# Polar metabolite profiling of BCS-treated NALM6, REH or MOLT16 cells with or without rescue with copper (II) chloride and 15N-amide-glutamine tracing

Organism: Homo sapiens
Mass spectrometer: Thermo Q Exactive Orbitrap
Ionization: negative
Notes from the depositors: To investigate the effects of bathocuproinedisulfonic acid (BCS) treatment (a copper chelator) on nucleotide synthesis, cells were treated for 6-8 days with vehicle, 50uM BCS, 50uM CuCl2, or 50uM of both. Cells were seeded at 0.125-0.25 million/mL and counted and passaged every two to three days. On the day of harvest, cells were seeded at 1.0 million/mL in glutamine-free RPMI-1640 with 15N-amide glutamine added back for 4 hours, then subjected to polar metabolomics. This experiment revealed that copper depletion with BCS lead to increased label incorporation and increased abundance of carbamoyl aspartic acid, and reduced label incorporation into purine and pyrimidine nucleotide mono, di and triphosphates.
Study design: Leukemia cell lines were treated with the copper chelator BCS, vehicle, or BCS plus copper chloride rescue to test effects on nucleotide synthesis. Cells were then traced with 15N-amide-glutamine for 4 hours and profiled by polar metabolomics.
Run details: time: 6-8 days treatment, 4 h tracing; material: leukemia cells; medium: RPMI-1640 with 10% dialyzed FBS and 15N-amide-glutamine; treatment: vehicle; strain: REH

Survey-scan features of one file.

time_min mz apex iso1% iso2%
7.49 97.041 2.0e5 - -
7.49 92.026 1.9e5 - -
7.49 82.041 1.7e5 - -
7.49 96.970 1.7e5 - -
7.49 82.030 1.6e5 - -
7.54 390.038 2.3e6 - -
7.54 322.003 8.6e5 13 -
7.54 278.013 8.6e5 14 -
7.54 126.907 5.2e5 - -
7.54 294.994 3.9e5 - -
7.54 113.026 2.5e5 - -
7.54 231.052 2.3e5 - -
7.54 514.031 2.0e5 - -
7.54 273.062 1.7e5 - -
7.57 461.075 2.4e6 14 5
7.57 190.095 2.4e6 - -
7.57 180.068 1.7e6 9 -
7.57 586.993 1.7e6 23 8
7.57 333.020 1.7e6 16 47
7.57 138.004 1.5e6 - -
7.57 181.993 1.3e6 9 -
7.57 289.030 1.2e6 14 4
7.57 276.988 1.0e6 - -
7.57 409.044 1.0e6 - -
7.57 229.987 9.2e5 - -
7.57 351.012 8.6e5 12 14
7.57 397.042 8.1e5 13 -
7.57 275.998 7.6e5 8 -
7.57 265.057 6.4e5 - -
7.57 790.938 6.2e5 44 -
7.57 228.997 6.0e5 17 -
7.57 242.029 5.9e5 29 19
7.57 293.052 5.8e5 13 -
7.57 243.052 5.4e5 8 -
7.57 141.021 5.3e5 - -
7.57 460.079 5.3e5 - -
7.57 255.234 5.3e5 - -
7.57 153.021 4.9e5 - -
7.57 367.007 4.6e5 19 13
7.57 298.003 4.0e5 14 -
